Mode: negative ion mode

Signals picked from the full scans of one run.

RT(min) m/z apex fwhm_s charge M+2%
11.10 265.140 1.1e1 26 - -
11.10 199.847 8.1e0 13 - -
11.12 244.851 1.9e1 11 - -
11.12 112.982 1.2e1 16 - -
11.14 344.847 3.1e1 8 - -
11.14 202.888 2.9e1 15 - -
11.14 140.895 2.9e1 16 - -
11.14 104.928 1.1e1 18 - -
11.14 248.930 9.1e0 9 - -
11.15 220.825 2.0e1 7 - -
11.15 301.776 2.0e1 13 - -
11.15 256.820 1.7e1 14 - -
11.15 217.818 1.2e1 9 - -
11.15 318.739 1.1e1 10 - -
11.17 261.811 1.4e1 5 - -
11.17 158.933 1.2e1 4 - -
11.17 379.780 9.1e0 11 - -
11.19 298.786 1.9e1 7 - -
11.19 101.965 1.8e1 27 - -
11.19 137.001 1.5e1 8 - -
11.21 143.893 2.9e1 14 - -
11.21 240.854 2.3e1 9 - -
11.21 531.703 2.2e1 14 - -
11.21 238.862 1.5e1 11 - -
11.22 304.774 2.5e1 7 - -
11.22 174.892 1.2e1 8 - -
11.22 294.794 1.0e1 10 - -
11.24 144.888 3.2e1 15 - -
11.24 356.733 8.1e0 6 - -
11.27 260.809 2.0e1 9 - -
11.27 126.904 1.1e1 8 - -
11.29 340.851 2.8e1 14 - -
11.29 360.738 1.4e1 9 - -
11.29 485.283 1.3e1 8 - -
11.29 104.926 1.2e1 12 - -
11.29 204.880 1.2e1 5 - -
11.31 240.862 2.3e1 9 - -
11.31 201.883 2.0e1 14 - -
11.31 101.964 1.5e1 5 - -
11.31 298.866 6.2e0 11 - -
11.32 145.897 1.4e1 7 - -
11.32 243.858 1.3e1 5 - -
11.32 184.887 1.2e1 12 - -
11.32 186.888 8.1e0 11 - -
11.34 319.745 1.4e1 11 - -
11.34 527.686 1.3e1 10 - -
11.34 198.894 1.1e1 9 - -
11.36 362.717 1.1e1 11 - -
11.36 160.933 1.0e1 10 - -
11.36 500.640 8.8e0 7 - -
11.36 363.728 7.1e0 7 - -
11.38 140.893 2.0e1 6 - -
11.38 305.776 1.7e1 14 - -
11.39 244.847 1.9e1 8 - -
11.39 646.610 7.1e0 8 - -
11.41 204.881 1.8e1 6 - -
11.41 114.932 1.3e1 15 - -
11.41 236.857 1.2e1 11 - -
11.41 199.847 9.1e0 7 - -
11.43 342.848 2.2e1 24 - -
11.43 307.777 2.1e1 28 - -
11.46 270.856 2.8e1 18 - -
11.46 137.003 2.0e1 41 - -
11.46 306.776 1.9e1 13 - -
11.46 308.753 1.5e1 9 - -
11.46 418.791 1.4e1 11 - -
11.46 309.776 8.1e0 7 - -
11.48 401.796 1.5e1 8 - -
11.50 112.980 9.1e0 15 - -
11.50 332.749 8.2e0 9 - -
11.51 340.850 2.9e1 6 - -
11.51 304.779 2.7e1 16 - -
11.51 190.880 2.3e1 26 - -
11.51 262.810 2.1e1 16 - -
11.51 188.878 1.3e1 27 - -
11.51 243.857 1.3e1 8 - -
11.53 201.883 1.4e1 9 - -
11.53 176.893 1.0e1 9 - -
11.53 136.891 9.1e0 7 - -
11.55 238.860 1.6e1 10 - -
11.55 126.899 8.8e0 8 - -
11.56 627.679 6.2e0 8 - -
11.58 418.778 2.0e1 14 - -
11.58 485.269 1.6e1 22 - -
11.58 475.810 1.2e1 10 - -
11.58 296.853 1.1e1 8 - -
11.60 240.861 2.1e1 8 - -
11.60 531.697 1.7e1 9 - -
11.60 167.971 7.1e0 12 - -
11.61 158.932 1.0e1 22 - -
11.61 481.684 9.7e0 10 - -
11.63 102.931 3.4e1 45 - -
11.63 145.891 1.7e1 26 - -
11.65 142.887 2.2e1 18 - -
11.65 148.896 2.2e1 24 - -
11.65 264.808 1.7e1 8 - -
11.65 305.772 1.6e1 10 - -
11.67 340.856 2.8e1 9 - -
11.67 320.746 1.9e1 7 - -
11.67 307.776 1.5e1 11 - -
11.67 302.778 1.5e1 7 - -
11.68 270.855 3.1e1 26 - -
11.68 342.837 2.4e1 10 - -
11.68 246.853 1.5e1 12 - -
11.68 146.925 1.1e1 6 - -
11.68 180.937 6.9e0 6 - -
11.70 529.687 2.5e1 6 - -
11.70 310.767 2.2e1 10 - -
11.70 527.695 1.1e1 13 - -
11.72 338.784 6.1e0 7 - -
11.73 187.884 1.7e1 5 - -
11.73 305.779 1.6e1 24 - -
11.75 429.787 2.3e1 20 - -
11.75 201.888 1.7e1 9 - -
11.75 102.959 1.4e1 7 - -
11.75 235.808 8.1e0 8 - -
11.77 143.892 2.2e1 33 - -
11.77 244.847 1.6e1 7 - -
11.77 184.884 1.1e1 8 - -
11.78 300.867 1.0e1 7 - -
11.78 245.806 7.2e0 5 - -
11.78 123.967 7.1e0 10 - -
11.80 144.889 3.3e1 23 - -
11.80 444.702 1.2e1 7 - -
11.82 240.857 1.8e1 8 - -
11.82 266.142 1.5e1 8 - -
11.82 316.861 1.5e1 7 - -
11.82 186.926 6.1e0 9 - -
11.87 136.888 1.9e1 7 - -
11.87 603.638 8.1e0 7 - -
11.89 429.793 2.8e1 12 - -
11.89 142.891 1.7e1 4 - -
11.89 134.890 1.3e1 17 - -
11.89 494.714 1.3e1 8 - -
11.89 296.860 1.0e1 9 - -
11.89 136.891 1.0e1 18 - -
11.92 340.850 2.5e1 13 - -
11.92 531.695 1.5e1 6 - -
11.92 420.774 1.3e1 10 - -
11.92 126.899 1.1e1 16 - -
11.92 642.604 9.1e0 11 - -
11.95 174.891 1.6e1 7 - -
11.95 198.890 1.4e1 23 - -
11.95 114.932 1.1e1 14 - -
11.97 344.846 3.0e1 10 - -
11.97 256.817 1.5e1 12 - -
11.99 418.782 1.6e1 4 - -
11.99 184.890 1.4e1 12 - -
11.99 166.881 1.2e1 13 - -
11.99 570.695 5.2e0 7 - -
12.01 340.845 2.7e1 5 - -
12.01 140.894 2.3e1 27 - -
12.01 220.821 1.9e1 20 - -
12.01 248.860 9.2e0 8 - -
12.01 616.655 6.8e0 10 - -
12.02 124.961 7.1e0 19 - -
12.04 342.848 3.1e1 13 - -
12.04 320.746 2.1e1 16 - -
12.04 258.814 1.6e1 12 - -
12.06 485.272 2.1e1 8 - -
12.06 362.721 1.2e1 7 - -
12.06 459.764 9.1e0 12 - -
12.07 261.814 1.6e1 10 - -
12.09 118.919 1.3e1 5 - -
12.09 208.867 9.1e0 6 - -
12.11 146.928 1.7e1 10 - -
12.12 190.882 1.9e1 14 - -
12.12 240.864 1.8e1 16 - -
12.12 527.695 1.3e1 9 - -
12.12 264.882 5.9e0 7 - -
12.14 342.841 2.6e1 13 - -
12.14 104.925 1.5e1 31 - -
12.16 102.959 1.4e1 10 - -
12.16 214.830 1.0e1 9 - -
12.16 158.936 7.1e0 7 - -
12.16 180.839 6.5e0 7 - -
12.18 201.883 2.1e1 20 - -
12.18 206.864 1.1e1 9 - -
12.19 144.885 3.1e1 11 - -
12.19 142.887 2.3e1 16 - -
12.19 297.784 6.9e0 9 - -
12.21 202.887 3.5e1 34 - -
12.21 486.277 1.0e1 21 - -
12.21 246.809 8.2e0 7 - -
12.21 309.160 7.1e0 18 - -
12.21 677.618 7.1e0 8 - -
12.23 201.886 2.5e1 38 - -
12.23 140.892 1.3e1 7 - -
12.23 562.701 1.2e1 10 - -
12.24 340.843 2.7e1 8 - -
12.24 316.858 1.3e1 17 - -
12.24 475.787 1.2e1 12 - -
12.24 538.708 7.7e0 13 - -
12.24 123.959 7.1e0 8 - -
12.24 690.595 6.1e0 9 - -
12.24 383.762 6.1e0 8 - -
12.24 483.678 5.9e0 8 - -
12.26 137.004 2.0e1 23 - -
12.26 304.775 1.7e1 9 - -
12.26 167.969 1.3e1 13 - -
12.26 640.685 8.1e0 9 - -
12.28 138.887 6.1e0 8 - -
12.28 593.141 6.1e0 12 - -
12.29 320.742 1.9e1 8 - -
12.29 174.889 1.5e1 11 - -
12.29 243.852 1.1e1 10 - -
12.29 309.160 7.1e0 18 - -
12.31 184.885 1.3e1 9 - -
12.31 134.891 1.0e1 15 - -
12.31 180.935 8.6e0 8 - -
12.33 145.893 1.5e1 27 - -
12.33 126.904 1.2e1 9 - -
12.33 101.933 1.0e1 10 - -
12.35 342.849 3.0e1 14 - -
12.35 112.980 1.4e1 17 - -
12.36 475.793 9.1e0 7 - -
12.38 143.893 2.0e1 14 - -
12.38 346.824 1.3e1 10 - -
12.38 238.857 1.1e1 9 - -
12.40 187.885 1.1e1 11 - -
12.40 234.865 8.1e0 6 - -
12.40 314.855 6.1e0 8 - -
12.41 342.843 3.0e1 7 - -
12.41 176.887 1.0e1 14 - -
12.41 158.932 9.1e0 13 - -
12.41 764.535 5.1e0 10 - -
12.43 490.765 1.7e1 7 - -
12.43 148.896 1.5e1 12 - -
12.43 301.782 1.3e1 12 - -
12.43 128.926 6.1e0 12 - -
12.43 738.578 5.4e0 9 - -
12.45 102.929 2.5e1 7 - -
12.45 136.889 1.2e1 12 - -
12.45 167.967 7.1e0 12 - -
12.45 142.940 5.1e0 8 - -
12.46 140.894 2.0e1 15 - -
12.46 261.819 1.1e1 6 - -
12.46 189.884 1.1e1 10 - -
12.48 174.856 3.4e1 7 - -
12.48 260.804 1.4e1 6 - -
12.48 406.742 1.1e1 7 - -
12.48 358.739 1.1e1 7 - -
12.48 138.888 9.1e0 16 - -
12.48 271.859 7.5e0 12 - -
12.48 596.661 7.1e0 10 - -
12.50 189.849 1.3e1 14 - -
12.50 144.917 1.0e1 9 - -
12.50 506.650 5.1e0 10 - -
12.50 798.505 4.4e0 6 - -
12.52 190.881 1.9e1 13 - -
12.53 178.845 1.2e1 10 - -
12.53 321.749 9.9e0 6 - -
12.55 564.699 1.3e1 14 - -
12.55 113.922 8.1e0 22 - -
12.57 302.783 1.5e1 10 - -
12.57 430.799 1.2e1 9 - -
12.57 486.260 1.0e1 7 - -
12.57 175.861 8.1e0 7 - -
12.58 176.858 2.0e1 12 - -
12.58 144.884 1.9e1 13 - -
12.58 320.737 1.5e1 12 - -
12.60 529.698 1.1e1 8 - -
12.60 101.927 1.0e1 8 - -
12.60 533.714 7.6e0 7 - -
12.62 143.894 1.7e1 9 - -
12.62 112.986 9.1e0 10 - -
12.63 176.853 2.6e1 38 - -
12.63 102.961 1.7e1 10 - -
12.63 180.936 1.4e1 11 - -
12.63 448.738 1.1e1 13 - -
12.65 140.897 1.5e1 13 - -
12.65 314.748 7.1e0 7 - -
12.65 254.777 5.4e0 7 - -
12.65 725.523 5.1e0 4 - -
12.67 342.846 3.1e1 32 - -
12.67 258.824 1.4e1 7 - -
12.69 311.156 1.8e1 9 - -
12.69 264.817 1.7e1 7 - -
12.69 564.695 1.1e1 9 - -
12.69 184.889 1.1e1 8 - -
12.70 142.887 1.7e1 10 - -
12.70 187.881 1.0e1 21 - -
12.70 236.866 9.2e0 10 - -
12.72 143.892 1.7e1 43 - -
12.75 300.789 1.3e1 12 - -
12.75 136.883 1.3e1 3 - -
12.75 134.891 1.2e1 15 - -
12.77 146.895 3.3e1 10 - -
12.77 112.982 9.1e0 7 - -
12.77 427.788 9.1e0 12 - -
12.77 208.863 8.1e0 9 - -
12.77 105.917 7.3e0 9 - -
12.79 340.847 2.7e1 19 - -
12.79 238.858 1.4e1 11 - -
12.79 114.929 1.2e1 34 - -
12.79 266.820 6.1e0 9 - -
12.80 123.964 1.5e1 8 - -
12.80 239.859 8.1e0 8 - -
12.80 188.879 8.1e0 8 - -
12.82 311.157 3.1e1 17 - -
12.82 190.882 1.2e1 10 - -
12.82 533.730 1.1e1 10 - -
12.82 348.825 1.1e1 8 - -
12.82 186.886 8.1e0 10 - -
12.84 146.925 1.6e1 6 - -
12.84 309.169 9.8e0 10 - -
12.86 679.622 8.1e0 11 - -
12.87 530.715 9.1e0 9 - -
12.87 113.926 7.1e0 9 - -
12.89 174.892 1.9e1 18 - -
12.89 101.962 1.6e1 13 - -
12.89 145.898 1.0e1 11 - -
12.89 306.772 1.0e1 8 - -
12.89 707.599 6.1e0 8 - -
12.89 295.783 5.2e0 10 - -
12.91 118.923 1.5e1 22 - -
12.91 102.963 1.3e1 24 - -
12.91 856.456 4.1e0 10 - -
12.92 529.699 1.7e1 10 - -
12.92 299.247 1.0e1 9 - -
12.92 127.926 5.1e0 5 - -
12.94 144.893 3.1e1 12 - -
12.94 201.888 2.4e1 26 - -
12.94 134.891 1.5e1 12 - -
12.94 126.904 7.1e0 8 - -
12.96 322.740 1.6e1 8 - -
12.96 564.704 1.4e1 9 - -
12.96 188.882 9.1e0 13 - -
12.96 163.888 8.1e0 13 - -
12.97 176.852 2.7e1 26 - -
12.97 184.877 1.5e1 8 - -
12.97 182.930 5.8e0 9 - -
12.99 270.858 2.3e1 10 - -
12.99 113.922 7.8e0 11 - -
13.01 240.859 1.7e1 8 - -
13.01 114.934 1.5e1 9 - -
13.01 138.888 8.2e0 14 - -
13.01 176.890 6.7e0 9 - -
13.03 198.892 2.0e1 28 - -
13.03 314.850 1.0e1 9 - -
13.03 268.773 7.1e0 13 - -
13.03 172.861 5.1e0 10 - -
13.04 137.005 1.9e1 17 - -
13.04 160.929 1.4e1 7 - -
13.04 166.882 8.1e0 9 - -
13.06 238.860 1.2e1 7 - -
13.08 340.853 3.5e1 19 - -
13.08 102.935 3.4e1 9 - -
13.08 418.779 1.5e1 5 - -
13.08 320.741 1.5e1 6 - -
13.08 457.775 1.2e1 10 - -
13.08 259.818 1.0e1 12 - -
13.09 236.859 1.2e1 8 - -
13.09 101.930 1.1e1 6 - -
13.09 307.773 9.1e0 14 - -
13.13 270.851 2.5e1 8 - -
13.13 243.851 1.2e1 11 - -
13.13 279.154 5.1e0 8 - -
13.14 176.855 2.9e1 10 - -
13.14 199.841 1.1e1 4 - -
13.14 677.577 6.1e0 9 - -
13.16 140.895 2.0e1 19 - -
13.16 240.859 2.0e1 12 - -
13.16 146.921 2.0e1 24 - -
13.16 101.925 1.2e1 19 - -
13.16 184.889 1.1e1 10 - -
13.18 102.930 3.0e1 10 - -
13.18 146.893 2.8e1 27 - -
13.18 136.889 1.5e1 42 - -
13.18 242.812 1.1e1 10 - -
13.18 189.847 9.1e0 12 - -
13.18 603.646 5.2e0 5 - -
13.20 518.952 2.1e1 10 - -
13.20 488.774 1.5e1 16 - -
13.20 304.777 1.0e1 9 - -
13.20 496.739 8.1e0 7 - -
13.21 180.934 1.0e1 6 - -
13.23 180.869 7.1e0 9 - -
13.25 102.932 3.1e1 21 - -
13.25 340.845 2.8e1 9 - -
13.25 270.857 2.2e1 23 - -
13.25 675.641 7.1e0 10 - -
13.25 593.140 6.5e0 12 - -
13.25 914.482 4.1e0 11 - -
13.26 220.817 8.4e0 12 - -
13.26 296.855 7.1e0 14 - -
13.26 118.892 6.1e0 8 - -
13.28 320.753 1.5e1 9 - -
13.28 446.710 6.1e0 8 - -
13.28 682.639 4.1e0 9 - -
13.30 102.967 8.2e0 10 - -
13.31 101.967 1.8e1 21 - -
13.31 148.894 1.6e1 9 - -
13.31 188.882 1.1e1 12 - -
13.31 242.904 1.1e1 10 - -
13.31 533.699 9.4e0 15 - -
13.33 114.930 1.2e1 20 - -
13.33 167.966 8.1e0 4 - -
13.35 208.858 9.1e0 6 - -
13.35 305.776 9.1e0 9 - -
